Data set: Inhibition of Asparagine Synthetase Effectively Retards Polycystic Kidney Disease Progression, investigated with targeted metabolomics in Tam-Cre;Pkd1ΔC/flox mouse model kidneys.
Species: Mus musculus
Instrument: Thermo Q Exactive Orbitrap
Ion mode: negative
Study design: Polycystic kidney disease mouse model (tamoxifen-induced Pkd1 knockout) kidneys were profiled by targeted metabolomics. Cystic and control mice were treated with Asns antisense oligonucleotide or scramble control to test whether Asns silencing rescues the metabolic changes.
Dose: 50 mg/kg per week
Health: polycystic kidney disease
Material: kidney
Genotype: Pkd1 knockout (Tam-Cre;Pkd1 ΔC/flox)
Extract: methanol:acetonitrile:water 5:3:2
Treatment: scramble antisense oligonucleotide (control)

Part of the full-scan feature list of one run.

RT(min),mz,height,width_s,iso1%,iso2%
0.63,170.997,2.0e5,1,-,-
0.63,213.077,1.9e5,1,-,-
0.63,177.986,1.7e5,1,-,-
0.63,445.017,1.4e5,2,-,-
0.63,290.070,1.1e5,2,-,-
0.63,135.895,7.9e5,2,-,-
0.63,190.072,7.6e5,2,-,-
0.63,380.062,5.7e5,1,-,-
0.63,248.114,4.0e5,1,-,-
0.63,267.109,3.2e5,1,-,-
0.63,203.093,3.2e5,2,-,-
0.63,266.067,2.7e5,1,-,-
0.63,234.008,2.3e5,1,-,-
0.63,747.268,2.2e5,1,-,-
0.63,169.019,2.1e5,2,-,-
0.63,272.089,2.1e5,2,-,-
0.63,252.055,2.0e5,2,-,-
0.63,197.970,1.8e5,1,-,-
0.63,161.009,1.4e5,1,-,-
0.63,303.084,1.3e5,1,-,-
0.63,141.965,9.8e4,1,-,-
0.64,203.104,8.0e5,1,-,-
0.64,155.010,8.0e5,2,-,-
0.64,303.062,7.9e5,1,-,-
0.64,159.030,6.5e5,7,-,-
0.64,221.067,5.5e5,1,-,-
0.64,217.119,5.3e5,1,-,-
0.64,441.106,4.7e5,1,-,-
0.64,335.079,3.2e5,1,-,-
0.64,260.125,3.1e5,1,-,-
0.64,111.020,3.1e5,2,-,-
0.64,288.120,2.6e5,1,-,-
0.64,274.141,2.5e5,2,-,-
0.64,79.957,1.4e5,1,-,-
0.64,246.098,1.2e5,1,-,-
0.64,221.060,1.2e5,1,-,-
0.64,102.020,1.2e5,6,-,-
0.64,397.115,5.1e5,1,-,-
0.64,431.091,4.9e5,1,-,-
0.64,274.003,4.0e5,2,-,-
